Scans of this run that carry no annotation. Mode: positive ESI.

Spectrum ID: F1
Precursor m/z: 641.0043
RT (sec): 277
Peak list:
(274.9245,72) (290.9228,62) (333.1093,69) (337.1919,71) (339.0037,67) (365.1810,61)
(394.8438,79) (478.9712,64) (481.0077,66) (540.0045,128) (562.0051,107) (602.0218,1000)
(603.0302,292) (622.0359,72) (627.0059,67) (631.4940,67) (637.9742,62) (641.0090,166)
$$$$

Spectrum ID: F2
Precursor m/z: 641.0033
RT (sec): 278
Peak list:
(204.9751,66) (225.0477,46) (247.0879,44) (301.1407,52) (315.1122,54) (337.1954,49)
(363.1285,46) (390.0530,47) (421.0215,49) (457.3246,45) (520.0081,48) (580.1656,45)
(580.2574,50) (582.0159,94) (602.0234,1000) (603.0276,89) (622.0358,71) (641.0078,292)
$$$$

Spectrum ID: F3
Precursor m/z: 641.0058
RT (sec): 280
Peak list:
(177.1129,44) (258.9188,46) (276.1296,48) (290.9123,54) (309.9853,49) (320.9800,42)
(341.0838,43) (391.3349,49) (458.8357,48) (477.9849,46) (483.9892,42) (499.2768,45)
(517.9887,60) (540.0051,117) (558.1246,42) (602.0272,1000) (603.0231,96) (637.9730,59)
$$$$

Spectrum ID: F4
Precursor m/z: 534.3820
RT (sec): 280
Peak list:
(130.0849,119) (143.1179,91) (147.1136,227) (185.1672,304) (199.1729,91) (214.1813,374)
(215.1803,92) (242.1090,81) (242.1773,1000) (253.1634,88) (341.2444,202) (342.2542,119)
(352.2332,86) (356.2260,80) (373.2550,111) (465.3247,88) (482.3482,91) (501.3568,188)
$$$$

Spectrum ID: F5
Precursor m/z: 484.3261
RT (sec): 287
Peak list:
(102.0939,122) (109.1032,111) (110.1117,51) (116.1111,39) (123.1193,62) (169.1249,69)
(191.1514,35) (205.0425,37) (213.1494,321) (214.1564,68) (229.0743,41) (260.1475,47)
(270.2060,1000) (271.2083,128) (289.1014,37) (296.2242,44) (352.2943,51) (484.3214,67)
$$$$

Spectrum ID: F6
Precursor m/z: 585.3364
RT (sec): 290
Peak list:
(102.0929,57) (123.1187,233) (133.0525,66) (159.0657,108) (202.1066,500) (216.1237,861)
(217.1228,76) (228.1228,68) (242.1383,62) (243.1367,48) (298.2036,50) (324.2135,278)
(331.1846,54) (371.2163,1000) (372.2202,130) (475.9982,52) (558.0129,177) (585.3338,286)
$$$$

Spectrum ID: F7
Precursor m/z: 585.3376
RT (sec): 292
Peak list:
(123.1176,83) (125.9989,32) (159.0652,161) (184.0730,34) (184.1740,34) (202.1077,95)
(216.1237,1000) (217.1251,171) (218.1262,43) (242.1362,106) (256.1568,34) (284.1872,53)
(324.2207,40) (371.2123,120) (372.2166,47) (406.3086,35) (558.0129,267) (559.0167,59)
$$$$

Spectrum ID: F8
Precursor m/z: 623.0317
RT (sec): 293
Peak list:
(289.9427,72) (331.9531,100) (333.9487,49) (351.9617,70) (353.9570,46) (393.9692,209)
(395.9667,41) (413.9764,152) (415.9716,135) (455.9870,228) (457.9826,66) (475.9930,219)
(477.9898,374) (540.0064,1000) (541.0093,119) (558.0172,339) (559.0177,41) (623.0320,968)
$$$$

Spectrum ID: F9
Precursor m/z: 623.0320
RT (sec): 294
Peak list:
(287.9480,45) (289.9426,72) (329.9575,51) (331.9539,124) (351.9588,102) (353.9557,65)
(393.9710,250) (413.9756,167) (415.9734,157) (455.9860,196) (457.9821,71) (475.9942,239)
(477.9893,388) (478.9858,51) (540.0061,1000) (541.0085,123) (558.0156,333) (623.0323,937)
$$$$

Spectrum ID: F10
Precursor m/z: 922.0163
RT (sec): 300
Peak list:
(189.1684,56) (211.1471,57) (214.1585,61) (219.0637,50) (226.0953,48) (301.1327,54)
(356.1242,65) (371.2121,48) (457.2412,65) (495.2535,53) (622.0295,67) (677.9841,57)
(723.0479,52) (789.9847,57) (791.4823,47) (804.0526,46) (825.7002,46) (922.0131,1000)
$$$$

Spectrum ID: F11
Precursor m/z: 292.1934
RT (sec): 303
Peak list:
(95.0556,63) (102.0938,128) (123.1180,224) (124.1204,114) (128.1019,60) (145.0517,173)
(159.0692,158) (169.0984,100) (171.0647,59) (175.1185,63) (184.0963,87) (195.1379,65)
(202.1082,1000) (209.1308,83) (216.1208,186) (228.1212,126) (245.1473,146) (284.1913,69)
$$$$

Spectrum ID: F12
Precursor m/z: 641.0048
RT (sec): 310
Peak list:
(154.0172,69) (189.0471,86) (258.1649,80) (318.9855,76) (337.1999,122) (390.9698,75)
(398.2290,97) (398.2498,113) (432.2350,85) (456.0231,66) (518.0069,102) (540.0020,142)
(602.0314,1000) (603.0291,181) (604.0259,81) (622.0115,66) (637.9792,148) (641.0038,358)
$$$$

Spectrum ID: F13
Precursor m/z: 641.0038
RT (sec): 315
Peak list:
(231.0224,86) (286.9940,619) (287.9921,111) (288.9221,89) (305.0013,201) (376.9525,85)
(393.9668,129) (459.1800,93) (518.0095,105) (523.9999,114) (582.0188,270) (592.1913,86)
(602.0207,1000) (603.0143,148) (605.0926,84) (639.1304,84) (639.2520,545) (640.9972,142)
$$$$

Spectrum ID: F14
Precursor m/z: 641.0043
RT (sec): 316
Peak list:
(155.0314,110) (158.9026,99) (179.0455,97) (198.8610,93) (261.0316,97) (293.1654,88)
(340.2618,113) (395.1872,97) (547.3439,111) (562.0054,108) (582.0249,203) (598.1263,122)
(599.9863,88) (602.0242,1000) (603.0267,361) (604.0271,100) (617.9716,89) (639.2372,157)
$$$$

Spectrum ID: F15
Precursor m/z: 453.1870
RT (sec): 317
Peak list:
(107.0867,172) (147.1262,57) (169.1047,61) (191.1403,53) (208.0867,49) (210.1241,50)
(234.0676,58) (258.8823,56) (264.1597,68) (277.1940,55) (303.1216,60) (304.1103,51)
(327.2415,67) (337.2085,48) (339.2178,64) (368.7314,58) (370.2027,61) (453.1849,1000)
$$$$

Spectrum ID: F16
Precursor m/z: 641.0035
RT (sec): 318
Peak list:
(188.0946,69) (216.1268,64) (233.0588,60) (261.1089,60) (335.2631,166) (433.0038,66)
(462.8600,67) (469.0159,69) (500.7254,65) (518.0051,116) (540.0283,70) (582.0008,64)
(598.2153,65) (602.0242,1000) (603.0338,89) (619.9384,63) (631.0001,174) (641.0125,191)
$$$$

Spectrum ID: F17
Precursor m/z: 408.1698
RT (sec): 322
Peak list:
(121.0299,250) (149.0606,1000) (150.0651,85) (167.0717,110) (195.1025,52) (217.0836,98)
(241.0380,36) (259.0480,404) (260.0536,39) (269.0685,35) (287.0797,207) (288.0823,33)
(297.0994,95) (315.1117,434) (316.1138,48)
$$$$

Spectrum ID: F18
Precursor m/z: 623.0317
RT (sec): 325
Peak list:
(287.9466,39) (289.9437,83) (290.9286,52) (331.9539,104) (351.9596,71) (373.9645,39)
(393.9694,187) (413.9770,127) (415.9730,150) (455.9877,171) (457.9846,63) (475.9932,207)
(477.9897,378) (540.0060,968) (541.0085,111) (558.0162,323) (559.0201,40) (623.0326,1000)
$$$$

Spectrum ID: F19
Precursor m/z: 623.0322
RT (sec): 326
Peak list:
(289.9430,74) (331.9526,108) (333.9493,43) (351.9596,83) (373.9622,46) (393.9696,227)
(413.9760,136) (415.9725,136) (455.9864,190) (457.9802,56) (475.9932,229) (477.9883,360)
(478.9884,46) (540.0062,1000) (541.0092,117) (558.0157,332) (559.0217,44) (623.0327,986)
$$$$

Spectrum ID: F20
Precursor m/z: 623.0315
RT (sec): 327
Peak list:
(287.9456,48) (289.9446,72) (331.9538,114) (351.9596,89) (353.9538,51) (393.9704,237)
(395.9673,49) (413.9773,150) (415.9729,134) (455.9882,198) (457.9839,67) (475.9931,236)
(477.9892,372) (478.9888,52) (540.0056,1000) (541.0097,124) (558.0167,346) (623.0321,938)
$$$$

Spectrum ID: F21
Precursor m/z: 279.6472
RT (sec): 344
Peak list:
(104.1105,122) (125.0008,298) (131.0017,31) (143.0129,38) (149.0138,85) (167.0246,68)
(172.9544,34) (181.0263,202) (182.0334,32) (184.0750,1000) (185.0791,78) (190.9654,52)
(210.9654,36) (216.9807,202) (228.9772,118) (240.0994,542) (241.1037,42) (258.0442,55)
$$$$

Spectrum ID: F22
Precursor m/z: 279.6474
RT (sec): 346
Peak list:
(104.1090,76) (124.1244,79) (125.0020,212) (131.0006,137) (154.9428,48) (181.0271,192)
(184.0740,1000) (190.9599,151) (202.1090,107) (203.1099,108) (216.9807,249) (225.1135,52)
(228.9804,114) (234.9980,53) (240.0989,761) (241.0993,106) (245.1492,57) (258.0392,52)
$$$$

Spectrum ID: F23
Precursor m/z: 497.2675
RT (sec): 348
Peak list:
(149.1366,30) (176.9893,39) (195.0014,75) (337.2750,264) (377.2620,54) (439.2179,135)
(457.2302,1000) (458.2314,96) (473.1985,172) (474.2003,37)
$$$$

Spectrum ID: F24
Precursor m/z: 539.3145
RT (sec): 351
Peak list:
(104.1090,299) (146.9828,102) (184.0722,33) (337.1965,47) (337.2733,117) (473.1981,47)
(483.2492,1000) (484.2490,101) (502.3311,57)
$$$$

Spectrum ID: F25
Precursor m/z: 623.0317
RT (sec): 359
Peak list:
(289.9426,62) (290.9266,42) (331.9513,100) (351.9593,85) (353.9555,49) (393.9705,202)
(413.9768,137) (415.9734,127) (455.9871,180) (457.9818,69) (475.9941,229) (477.9881,389)
(478.9868,50) (540.0049,1000) (541.0068,114) (558.0162,335) (559.0182,44) (623.0311,962)
$$$$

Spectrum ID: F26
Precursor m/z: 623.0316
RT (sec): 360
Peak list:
(289.9419,69) (291.9395,51) (331.9527,130) (351.9605,70) (353.9543,56) (373.9648,42)
(393.9696,229) (413.9757,135) (415.9720,152) (455.9865,203) (457.9836,67) (475.9926,248)
(477.9888,380) (478.9853,45) (540.0057,1000) (541.0100,111) (558.0162,310) (623.0317,987)
$$$$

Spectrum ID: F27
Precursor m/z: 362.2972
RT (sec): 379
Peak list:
(102.0936,548) (123.1167,519) (125.0026,41) (128.1107,58) (140.1467,43) (202.1051,162)
(203.1081,57) (283.2625,645) (284.2675,130) (285.1817,51) (300.2929,72) (302.1944,485)
(303.2014,114) (340.2707,42) (340.3206,1000) (341.3212,162) (342.3184,45) (360.3185,43)
$$$$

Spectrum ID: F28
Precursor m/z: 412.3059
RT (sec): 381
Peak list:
(123.1183,93) (135.0834,50) (145.0516,128) (162.0841,44) (184.0793,41) (202.1090,1000)
(203.1153,104) (228.1245,42) (283.2602,336) (284.1817,44) (284.2684,49) (312.2560,56)
(324.2195,80) (340.3182,441) (341.2462,79) (341.3219,53) (366.3283,46) (402.2158,41)
$$$$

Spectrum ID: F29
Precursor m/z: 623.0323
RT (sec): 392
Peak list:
(289.9427,64) (290.9264,47) (291.9392,47) (331.9532,101) (351.9586,66) (352.9449,43)
(353.9548,43) (393.9688,160) (413.9755,138) (415.9718,122) (455.9866,176) (457.9835,45)
(475.9923,219) (477.9897,400) (540.0057,955) (541.0088,112) (558.0162,309) (623.0322,1000)
$$$$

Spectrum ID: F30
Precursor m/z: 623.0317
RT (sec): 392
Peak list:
(289.9432,71) (331.9527,116) (333.9488,42) (351.9590,82) (353.9558,55) (373.9634,48)
(393.9709,227) (413.9772,161) (415.9716,152) (455.9878,197) (457.9814,73) (475.9936,217)
(477.9894,382) (478.9904,54) (540.0067,1000) (541.0106,114) (558.0178,332) (623.0326,921)
$$$$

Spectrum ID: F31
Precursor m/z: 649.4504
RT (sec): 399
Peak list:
(140.0634,21) (167.9812,36) (184.0716,62) (197.0683,21) (212.1263,23) (306.1247,19)
(339.2880,21) (348.2488,18) (385.2699,21) (447.2826,55) (448.3678,18) (451.2558,20)
(506.3402,17) (512.3123,66) (646.2163,17) (649.4509,1000)
$$$$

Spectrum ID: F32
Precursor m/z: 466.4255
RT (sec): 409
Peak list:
(95.0931,50) (102.0950,150) (140.0732,44) (175.0425,49) (196.1059,48) (257.1250,51)
(294.3175,166) (309.2764,955) (310.2855,269) (326.3030,206) (327.3195,44) (352.3151,46)
(366.3360,1000) (367.3400,403) (368.3527,83) (369.9878,48) (393.3587,51) (466.4261,380)
$$$$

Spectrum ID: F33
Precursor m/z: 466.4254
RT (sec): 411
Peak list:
(102.0904,277) (103.0904,65) (123.1208,59) (135.1196,59) (182.1609,53) (184.0794,63)
(184.1756,53) (198.0923,68) (272.0446,54) (295.3210,95) (309.2776,627) (310.2922,118)
(326.3080,77) (366.2973,65) (366.3336,1000) (367.3411,117) (454.8340,54) (466.4244,266)
$$$$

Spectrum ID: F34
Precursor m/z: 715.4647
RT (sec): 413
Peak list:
(183.1102,72) (184.0737,1000) (188.1453,134) (201.1262,89) (209.1902,140) (211.1094,63)
(229.1215,87) (247.1301,563) (265.2483,57) (315.1922,78) (328.2606,234) (356.2524,88)
(360.2118,84) (574.3752,103) (577.5159,231) (578.5189,69) (602.3755,59) (688.4691,66)
$$$$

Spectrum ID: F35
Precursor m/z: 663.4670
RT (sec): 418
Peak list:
(107.0892,18) (149.1329,19) (202.1073,26) (208.2069,15) (231.0793,15) (311.2892,37)
(326.7696,15) (340.3204,18) (351.2929,16) (368.3469,26) (482.2118,24) (486.2145,15)
(495.2659,30) (497.2734,19) (502.4885,18) (519.2472,32) (622.0298,27) (663.4639,1000)
$$$$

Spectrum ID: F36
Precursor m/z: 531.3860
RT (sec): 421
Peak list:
(251.0480,43) (252.0513,5) (307.1078,83) (308.1072,6) (349.1871,7) (363.1710,124)
(419.2314,23) (531.3853,1000)
$$$$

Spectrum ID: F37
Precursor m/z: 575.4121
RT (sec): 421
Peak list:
(101.0700,18) (115.0371,19) (166.1238,23) (221.2070,25) (270.2692,24) (279.1186,17)
(286.1207,20) (305.2364,27) (307.1116,73) (363.1732,27) (364.3205,37) (447.8376,17)
(481.1059,19) (513.7753,18) (518.1616,19) (519.2589,246) (520.2618,50) (575.4124,1000)
$$$$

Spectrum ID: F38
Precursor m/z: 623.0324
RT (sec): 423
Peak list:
(289.9434,82) (290.9296,48) (291.9370,49) (311.9467,50) (331.9526,120) (351.9601,95)
(393.9719,231) (413.9765,152) (415.9721,122) (455.9874,201) (457.9836,62) (475.9950,235)
(477.9889,400) (478.9909,50) (540.0059,1000) (541.0098,133) (558.0171,343) (623.0327,989)
$$$$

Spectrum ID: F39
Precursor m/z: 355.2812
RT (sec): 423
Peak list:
(95.0893,16) (100.1058,6) (102.0931,8) (112.0788,6) (179.1437,7) (196.1822,6)
(239.1122,8) (258.1706,23) (277.1773,7) (284.1814,6) (296.3271,20) (311.2948,22)
(325.1763,7) (335.1863,5) (338.3403,12) (338.3762,173) (339.3805,33) (355.2821,1000)
$$$$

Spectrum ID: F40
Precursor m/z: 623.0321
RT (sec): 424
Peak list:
(289.9408,64) (290.9273,48) (291.9378,46) (331.9545,109) (351.9586,73) (353.9554,45)
(373.9627,45) (393.9691,234) (413.9775,170) (415.9721,138) (455.9870,202) (457.9841,60)
(475.9931,212) (477.9889,381) (540.0060,1000) (541.0089,121) (558.0165,320) (623.0330,956)
$$$$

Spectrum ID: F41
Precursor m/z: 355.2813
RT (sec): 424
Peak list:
(102.0928,42) (123.1184,41) (202.1078,40) (258.1719,102) (296.3303,80) (297.3301,38)
(311.2942,110) (338.3773,1000) (339.3827,230) (355.2822,704)
$$$$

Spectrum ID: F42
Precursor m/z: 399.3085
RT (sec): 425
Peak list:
(102.0971,52) (120.0607,33) (133.9764,32) (147.1168,29) (202.1067,88) (217.1094,68)
(231.0762,27) (238.9748,31) (270.3165,44) (296.2967,28) (311.2975,105) (312.3028,92)
(326.2557,30) (338.3834,28) (357.1956,29) (369.3666,34) (397.3705,27) (399.3058,1000)
$$$$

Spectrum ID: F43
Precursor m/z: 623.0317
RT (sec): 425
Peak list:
(269.9366,43) (287.9484,45) (289.9457,89) (331.9554,112) (351.9604,99) (393.9709,238)
(395.9658,54) (413.9779,176) (415.9724,139) (455.9882,212) (457.9810,64) (475.9949,244)
(477.9896,371) (478.9908,47) (540.0067,1000) (541.0108,102) (558.0175,362) (623.0340,825)
$$$$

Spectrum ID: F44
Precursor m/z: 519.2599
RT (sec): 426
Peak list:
(112.0738,16) (166.0562,15) (184.0749,178) (202.1076,36) (251.0475,23) (252.0466,17)
(257.0250,22) (281.2319,14) (307.1121,85) (308.1112,19) (344.1412,15) (363.1117,14)
(363.1735,60) (364.1788,24) (365.1783,28) (418.3595,15) (458.4652,16) (519.2605,1000)
$$$$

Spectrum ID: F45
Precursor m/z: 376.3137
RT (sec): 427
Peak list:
(95.0902,82) (102.0930,614) (103.0946,42) (123.1189,302) (124.1221,90) (162.0741,44)
(184.1658,40) (202.1067,108) (203.1179,36) (302.1955,431) (303.1996,139) (311.2924,837)
(312.2988,130) (313.2999,53) (326.2715,39) (368.3529,1000) (369.3559,229) (374.2930,74)
$$$$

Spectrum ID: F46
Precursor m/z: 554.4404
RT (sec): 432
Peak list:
(102.0941,115) (115.0406,57) (123.1175,138) (283.2632,415) (284.2647,114) (340.3204,1000)
(341.3250,244) (366.3340,55) (552.6115,32) (554.4430,101)
$$$$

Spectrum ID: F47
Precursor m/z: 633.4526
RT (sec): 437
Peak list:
(184.0734,63) (185.0786,8) (219.1717,10) (220.1765,7) (223.1401,10) (225.0957,8)
(261.1490,10) (310.0859,9) (313.2699,7) (317.1502,7) (322.1974,7) (325.2153,8)
(335.2843,10) (345.2098,10) (437.2243,9) (631.4387,7) (631.5186,7) (633.4539,1000)
$$$$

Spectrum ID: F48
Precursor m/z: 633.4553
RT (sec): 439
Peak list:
(133.1019,28) (155.1227,38) (183.1097,35) (184.0754,74) (211.1322,44) (218.0857,41)
(261.0441,34) (304.2615,87) (305.2108,35) (305.2536,43) (306.1379,37) (351.2360,30)
(353.2636,198) (395.1963,32) (562.2999,32) (631.2946,32) (631.4752,38) (633.4543,1000)
$$$$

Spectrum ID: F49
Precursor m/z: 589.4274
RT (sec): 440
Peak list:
(110.0988,52) (142.0238,23) (145.1007,22) (147.1195,21) (159.0744,21) (166.1586,38)
(167.1625,40) (175.1506,22) (184.1736,34) (212.1510,23) (234.0752,24) (284.1853,53)
(368.3539,47) (502.3164,27) (558.0038,34) (558.0314,44) (569.4333,24) (589.4263,1000)
$$$$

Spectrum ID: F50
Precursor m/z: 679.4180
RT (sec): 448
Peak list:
(115.0865,16) (184.0744,515) (185.0775,29) (677.4017,142) (679.4188,1000)
$$$$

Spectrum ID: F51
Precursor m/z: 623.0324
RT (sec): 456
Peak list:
(289.9432,65) (290.9278,53) (331.9555,136) (351.9604,72) (353.9542,53) (393.9709,256)
(395.9662,56) (413.9774,168) (415.9738,145) (455.9865,212) (457.9840,61) (475.9925,221)
(477.9905,390) (478.9930,49) (540.0068,1000) (541.0096,115) (558.0173,287) (623.0328,922)
$$$$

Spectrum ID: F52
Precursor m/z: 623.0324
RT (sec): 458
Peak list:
(289.9455,81) (329.9581,48) (331.9532,120) (351.9599,110) (353.9566,50) (393.9707,245)
(395.9662,52) (413.9768,145) (415.9727,150) (455.9880,205) (457.9850,57) (475.9928,252)
(477.9890,407) (478.9872,66) (540.0064,961) (541.0094,118) (558.0175,322) (623.0324,1000)
$$$$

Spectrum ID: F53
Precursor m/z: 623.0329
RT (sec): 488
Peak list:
(287.9452,46) (289.9437,60) (331.9550,130) (333.9487,51) (351.9587,107) (393.9703,222)
(395.9659,47) (413.9774,168) (415.9708,136) (455.9880,174) (457.9828,72) (475.9918,242)
(477.9884,382) (540.0053,1000) (541.0091,111) (558.0149,312) (620.7061,123) (623.0316,894)
$$$$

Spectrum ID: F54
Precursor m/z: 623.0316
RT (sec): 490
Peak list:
(289.9424,58) (291.9374,51) (331.9534,91) (351.9603,92) (353.9544,60) (393.9704,202)
(413.9777,134) (415.9720,130) (455.9885,204) (457.9840,66) (475.9943,191) (477.9894,363)
(478.9862,48) (540.0058,1000) (541.0093,118) (558.0179,313) (620.7062,133) (623.0321,828)
$$$$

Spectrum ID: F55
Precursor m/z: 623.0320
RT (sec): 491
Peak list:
(287.9489,52) (289.9420,63) (329.9577,49) (331.9538,133) (351.9617,82) (393.9698,208)
(413.9760,124) (415.9723,137) (455.9880,188) (457.9840,75) (475.9935,237) (477.9892,412)
(478.9903,57) (540.0060,1000) (541.0093,104) (558.0181,317) (620.7072,58) (623.0327,953)
$$$$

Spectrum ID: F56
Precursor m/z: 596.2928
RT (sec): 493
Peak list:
(441.2147,23) (497.2786,72) (498.2808,27) (592.6741,55) (593.6780,177) (594.6813,60)
(596.2916,1000)
$$$$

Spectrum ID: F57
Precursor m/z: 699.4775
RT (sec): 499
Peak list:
(109.1010,109) (135.1181,109) (184.0731,1000) (187.1477,116) (204.1753,327) (210.1483,296)
(212.1165,111) (263.2386,165) (302.2434,163) (336.2353,324) (364.2677,206) (462.3382,963)
(463.3411,441) (599.5042,440) (600.5049,181) (601.4040,306) (602.4016,143) (699.4763,663)
$$$$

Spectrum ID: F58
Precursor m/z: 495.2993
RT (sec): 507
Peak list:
(105.0705,18) (123.0820,17) (143.0903,16) (152.1467,19) (164.0788,12) (187.0330,15)
(189.1701,12) (210.2234,20) (227.1662,13) (240.2708,12) (251.0702,15) (307.1329,26)
(337.2587,21) (363.1852,12) (393.3218,13) (451.3005,19) (493.3330,24) (495.2972,1000)
$$$$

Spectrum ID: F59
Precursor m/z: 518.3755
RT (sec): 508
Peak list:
(145.1031,40) (179.0780,41) (249.0650,127) (270.3124,68) (299.0591,57) (305.1330,331)
(306.1375,96) (324.3259,62) (347.1670,51) (361.1917,1000) (362.1731,96) (362.1932,113)
(362.4085,40) (400.4130,40) (417.2526,357) (418.2520,97) (473.3167,111) (474.3144,73)
$$$$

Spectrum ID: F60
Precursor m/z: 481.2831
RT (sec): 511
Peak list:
(256.2981,9) (284.3327,9) (481.2828,1000)
$$$$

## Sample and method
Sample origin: Trachymyrmex septentrionalis
Instrument: maXis
Material: ants
Extract: dichloromethane:methanol 2:1
Method: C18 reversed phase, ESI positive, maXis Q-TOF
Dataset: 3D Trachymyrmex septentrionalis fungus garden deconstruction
